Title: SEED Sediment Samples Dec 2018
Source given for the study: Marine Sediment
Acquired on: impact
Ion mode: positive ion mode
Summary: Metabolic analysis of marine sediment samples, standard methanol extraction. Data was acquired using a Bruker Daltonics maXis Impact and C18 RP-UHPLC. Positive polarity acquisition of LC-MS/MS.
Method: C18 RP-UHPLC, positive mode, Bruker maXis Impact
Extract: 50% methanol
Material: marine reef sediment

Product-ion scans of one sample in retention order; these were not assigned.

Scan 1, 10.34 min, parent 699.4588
{"ions": [[226.9493,9999],[158.9634,4487],[699.4600,1855],[362.9234,1805],[200.9509,1451],[294.9401,742],[90.9754,589]]}

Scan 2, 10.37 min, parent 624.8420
{"ions": [[622.0250,9999],[623.0295,1684],[226.9495,1187],[540.0029,1177],[216.9212,737],[158.9632,607],[477.9873,474]]}

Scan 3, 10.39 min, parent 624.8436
{"ions": [[622.0250,9999],[623.0286,1627],[226.9498,1174],[540.0020,1139],[216.9206,757],[158.9623,624]]}

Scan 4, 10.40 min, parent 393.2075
{"ions": [[393.2067,9999],[90.9755,1070],[391.1926,969],[158.9629,854],[226.9500,362]]}

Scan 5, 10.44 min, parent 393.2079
{"ions": [[393.2075,9999],[90.9764,2422],[391.1922,1103],[226.9489,749],[158.9641,542],[149.0195,509]]}

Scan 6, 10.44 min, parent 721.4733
{"ions": [[721.4733,9999],[226.9486,3708],[581.3543,2442],[200.9494,1470],[158.9627,1426],[216.9210,1260],[581.8549,1037],[174.9503,835],[310.9236,794],[582.3619,578],[378.9149,569],[242.9404,548],[352.8975,471],[243.9450,459],[218.9149,453],[90.9754,388],[697.1242,367],[685.4407,365]]}

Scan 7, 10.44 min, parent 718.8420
{"ions": [[581.3566,9999],[226.9497,7221],[158.9623,4968],[216.9209,4919],[378.9140,4406],[200.9512,4223],[174.9518,4050],[581.8616,3525],[90.9753,2754],[310.9285,2447],[242.9379,1885],[582.3535,1860],[320.8598,1505],[697.1398,1505],[218.9193,1493],[336.9264,1481],[310.8338,1444],[446.9009,1310]]}

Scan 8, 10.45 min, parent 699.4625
{"ions": [[226.9498,9999],[699.4601,6459],[158.9623,2340],[559.3438,1260],[362.9245,1116],[200.9515,1029],[90.9765,920],[559.8477,783],[294.9369,585],[216.9189,431]]}

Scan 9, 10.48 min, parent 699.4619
{"ions": [[226.9491,9999],[158.9627,2027],[699.4644,1752],[362.9209,1326],[200.9515,906],[90.9753,837],[294.9360,784],[430.9115,602]]}

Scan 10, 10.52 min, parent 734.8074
{"ions": [[226.9501,9999],[200.9499,3308],[158.9626,3195],[216.9242,1090],[362.9233,906],[394.8822,675],[430.9131,675],[336.9278,651],[90.9749,613],[258.9076,420],[294.9402,410]]}

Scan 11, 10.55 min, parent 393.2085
{"ions": [[393.2064,9999],[90.9766,1394],[158.9635,778],[149.0208,639],[226.9483,511],[391.1510,500],[168.9984,433]]}

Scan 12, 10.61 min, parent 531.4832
{"ions": [[531.4805,9999],[158.9619,4428],[200.9516,4250],[226.9505,3025],[90.9760,2729],[190.9223,682],[64.9787,568],[529.3257,504],[192.9226,405],[326.9032,395],[258.9071,381]]}

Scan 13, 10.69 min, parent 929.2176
{"ions": [[226.9495,9999],[929.2189,6284],[158.9625,3313],[216.9222,2500],[352.8974,1930],[420.8828,1644],[200.9505,1461],[362.9269,1098],[336.9247,1074],[430.9068,861],[394.8870,818],[422.8768,779],[472.8997,745],[354.8881,716],[294.9334,663],[452.8349,658],[404.9110,638],[190.9203,556]]}

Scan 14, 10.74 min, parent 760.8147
{"ions": [[226.9496,9999],[216.9219,4111],[352.8953,1794],[420.8783,1633],[218.9177,1520],[158.9631,1415],[757.5334,666],[354.8941,660],[200.9507,643],[362.9277,633],[227.9550,422],[336.9220,402]]}

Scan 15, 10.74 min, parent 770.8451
{"ions": [[226.9500,9999],[362.9241,2693],[158.9628,1894],[430.9119,1489],[294.9378,692],[200.9521,632],[90.9757,585],[216.9209,405]]}

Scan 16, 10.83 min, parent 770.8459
{"ions": [[226.9498,9999],[362.9230,2079],[158.9635,1467],[430.9097,1321],[294.9380,915],[90.9765,476],[200.9510,406]]}

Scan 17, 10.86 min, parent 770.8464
{"ions": [[226.9496,9999],[362.9247,2412],[158.9633,1665],[430.9125,1214],[90.9762,576],[294.9367,537],[200.9507,514]]}

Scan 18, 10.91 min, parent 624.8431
{"ions": [[622.0248,9999],[226.9505,2486],[623.0266,1747],[216.9205,1518],[540.0020,1074],[158.9625,1043],[218.9192,635],[90.9759,439],[477.9855,401]]}

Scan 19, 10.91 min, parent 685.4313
{"ions": [[685.4307,9999],[216.9216,8730],[226.9504,6767],[158.9625,3105],[218.9176,2469],[200.9510,1794],[90.9754,1191],[342.8672,1095],[336.9226,890],[227.9487,593],[206.8938,469],[410.8521,469],[352.8942,464],[354.8995,435],[184.8922,416],[344.8691,416],[364.9315,392]]}

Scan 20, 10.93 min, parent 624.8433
{"ions": [[622.0258,9999],[226.9502,2439],[216.9205,1579],[623.0283,1333],[158.9625,1271],[540.0042,1085],[218.9171,515],[90.9756,448]]}

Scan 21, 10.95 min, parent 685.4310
{"ions": [[685.4316,9999],[216.9203,1454],[226.9498,1394],[158.9623,669],[218.9171,511],[200.9493,333],[90.9762,295],[342.8620,137],[352.8994,127],[336.9252,118],[404.9172,115],[206.8922,91],[227.9543,78],[64.9777,77]]}

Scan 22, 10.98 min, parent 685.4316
{"ions": [[685.4314,9999],[216.9196,63],[226.9485,63]]}

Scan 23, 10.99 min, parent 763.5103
{"ions": [[226.9501,9999],[101.0700,6908],[216.9198,4238],[158.9626,2583],[420.8813,1555],[218.9184,1514],[352.8949,1511],[362.9233,1004],[102.0725,716],[90.9774,612],[430.9088,596],[422.8820,556],[354.8950,550],[200.9512,525],[294.9365,424],[488.8645,416]]}

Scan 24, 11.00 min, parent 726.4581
{"ions": [[685.4315,9999],[686.4354,4819],[687.4375,1069]]}

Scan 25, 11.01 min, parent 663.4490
{"ions": [[495.2628,9999],[226.9497,9062],[551.3273,7392],[663.4400,4526],[496.2655,4162],[158.9616,4157],[200.9502,3259],[552.3264,3127],[607.3934,2605],[439.2014,2455],[608.3906,1876],[311.2915,1814],[90.9767,1686],[383.1396,1671],[440.2053,1389],[216.9198,1045],[497.2664,748],[362.9227,738]]}

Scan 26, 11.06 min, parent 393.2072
{"ions": [[393.2063,9999],[90.9753,2317],[158.9661,981],[391.1871,660],[226.9503,547]]}

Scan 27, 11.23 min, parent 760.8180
{"ions": [[226.9502,9999],[216.9214,5039],[352.8954,2356],[218.9182,2224],[158.9638,1966],[420.8824,1863],[362.9233,1362],[200.9510,1011],[354.8928,801],[90.9769,741],[422.8825,706],[294.9380,600],[488.8656,543],[430.9116,414]]}

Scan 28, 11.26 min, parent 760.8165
{"ions": [[226.9506,9999],[216.9218,4646],[352.8960,2744],[158.9628,2296],[420.8826,1998],[218.9192,1817],[362.9236,1068],[294.9357,802],[354.8948,796],[430.9129,760],[284.9093,700],[227.9516,542],[200.9530,486],[336.9249,462]]}

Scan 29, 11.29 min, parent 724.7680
{"ions": [[685.4327,9999],[686.4377,4074],[226.9497,3501],[216.9207,1389],[158.9623,1128],[687.4380,1068],[218.9198,746],[200.9512,733],[90.9753,725]]}

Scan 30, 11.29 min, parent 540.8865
{"ions": [[200.9514,9999],[256.2618,1276],[311.2905,840],[336.9247,628],[284.2890,616],[64.9794,606],[226.9487,600],[283.2611,568],[282.2762,549],[132.9870,445],[312.2966,420]]}

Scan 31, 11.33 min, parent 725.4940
{"ions": [[685.4329,9999],[686.4353,4836],[226.9503,3723],[725.4913,2768],[216.9230,1594],[158.9637,1452],[687.4383,1265],[90.9762,839],[352.8961,824],[200.9520,725],[218.9172,686],[294.9371,494]]}

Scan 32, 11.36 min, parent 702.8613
{"ions": [[226.9504,9999],[158.9631,2350],[362.9234,1431],[90.9768,856],[294.9371,607],[430.9115,598]]}

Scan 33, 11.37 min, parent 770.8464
{"ions": [[226.9503,9999],[362.9248,2427],[430.9111,1715],[158.9633,1670],[294.9379,793],[90.9758,511]]}

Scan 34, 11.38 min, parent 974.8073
{"ions": [[226.9503,9999],[430.9114,6088],[362.9254,4062],[498.8998,2049],[566.8841,1697],[158.9624,1490],[294.9363,1178],[634.8723,746],[702.8568,701],[336.9228,602],[200.9548,594],[431.9128,522],[216.9220,496]]}

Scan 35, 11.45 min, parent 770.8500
{"ions": [[226.9502,9999],[362.9253,2340],[158.9633,1849],[430.9121,1106],[294.9378,1036],[227.9517,412]]}

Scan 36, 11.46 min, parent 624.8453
{"ions": [[622.0270,9999],[226.9507,2301],[216.9212,1415],[623.0268,1271],[158.9637,1006],[540.0060,867],[218.9176,518],[90.9759,430],[477.9860,402]]}

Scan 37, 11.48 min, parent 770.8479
{"ions": [[226.9507,9999],[362.9251,2236],[158.9634,1661],[430.9119,992],[294.9378,765],[90.9773,554]]}

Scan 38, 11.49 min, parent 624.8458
{"ions": [[622.0266,9999],[226.9498,3029],[623.0299,1615],[216.9212,1399],[540.0059,1163],[158.9641,1102],[218.9198,671],[558.0171,517],[90.9763,457],[477.9887,435]]}

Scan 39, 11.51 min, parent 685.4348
{"ions": [[685.4366,9999],[226.9492,2756],[216.9219,2130],[158.9613,1310],[200.9550,434],[218.9211,402],[294.9362,315],[90.9777,270],[430.9201,240],[410.8594,229],[352.8964,210],[206.8964,206],[336.9279,206],[394.8853,174]]}

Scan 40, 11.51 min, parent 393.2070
{"ions": [[393.2070,9999],[90.9752,1369],[158.9642,879],[391.1989,853],[391.1537,685],[149.0244,480]]}

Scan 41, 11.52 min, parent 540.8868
{"ions": [[200.9517,9999],[282.2783,6757],[256.2639,2098],[283.2796,1791],[311.2912,1114],[281.2937,1086],[284.2947,1047],[300.3083,1030],[158.9646,828],[299.3070,828],[226.9497,723],[64.9769,709],[336.9218,548],[90.9754,492]]}

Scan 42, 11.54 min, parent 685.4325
{"ions": [[685.4321,9999],[226.9489,1664],[158.9628,1244],[216.9214,1244],[90.9770,760],[218.9196,679],[227.9518,390],[200.9515,362],[344.8632,305],[412.8531,270],[336.9261,232],[326.8978,225],[343.2228,220]]}

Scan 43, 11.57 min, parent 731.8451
{"ions": [[226.9506,9999],[158.9639,2881],[200.9502,1896],[362.9230,1723],[90.9757,1216],[294.9387,1142],[430.9117,1089],[687.4301,560],[256.9600,519],[218.9164,478],[336.9222,466],[420.8828,448]]}

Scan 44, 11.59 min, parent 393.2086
{"ions": [[393.2084,9999],[158.9642,2289],[391.1979,1006],[90.9751,974],[226.9488,793],[188.0306,500]]}

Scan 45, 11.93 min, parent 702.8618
{"ions": [[226.9512,9999],[158.9638,2885],[362.9247,1642],[90.9763,614],[294.9375,583],[430.9119,459]]}

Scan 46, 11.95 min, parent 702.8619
{"ions": [[226.9509,9999],[158.9633,2744],[362.9258,1355],[90.9763,746],[294.9378,604],[430.9121,551],[227.9559,515]]}

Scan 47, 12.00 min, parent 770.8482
{"ions": [[226.9514,9999],[158.9633,2307],[362.9252,2153],[430.9128,1284],[294.9385,1127],[90.9769,640]]}

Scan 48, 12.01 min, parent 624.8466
{"ions": [[622.0283,9999],[226.9517,1997],[623.0324,1559],[216.9217,1509],[540.0066,1125],[158.9646,777],[477.9899,460],[558.0164,426]]}

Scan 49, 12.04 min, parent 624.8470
{"ions": [[622.0284,9999],[623.0303,1991],[226.9514,1686],[540.0074,1063],[216.9216,767],[158.9634,574],[477.9908,547],[200.9516,532]]}

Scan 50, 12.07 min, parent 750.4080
{"ions": [[709.3798,9999],[711.3806,5341],[710.3841,4555],[712.3831,1669]]}

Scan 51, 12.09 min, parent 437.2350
{"ions": [[437.2362,9999],[184.8882,1199],[435.2238,357],[80.9467,353],[252.8808,349],[90.9781,306],[371.1611,295]]}

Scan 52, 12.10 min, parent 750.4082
{"ions": [[709.3799,9999],[711.3807,4763],[710.3836,4755],[712.3824,1982],[226.9507,511]]}

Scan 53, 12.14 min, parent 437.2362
{"ions": [[437.2353,9999],[184.8875,2649],[252.8778,900],[371.1610,520],[185.8931,392],[435.2154,308]]}

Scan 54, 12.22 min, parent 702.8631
{"ions": [[226.9510,9999],[158.9639,2052],[362.9264,1372],[90.9763,707],[430.9116,601],[294.9409,498]]}
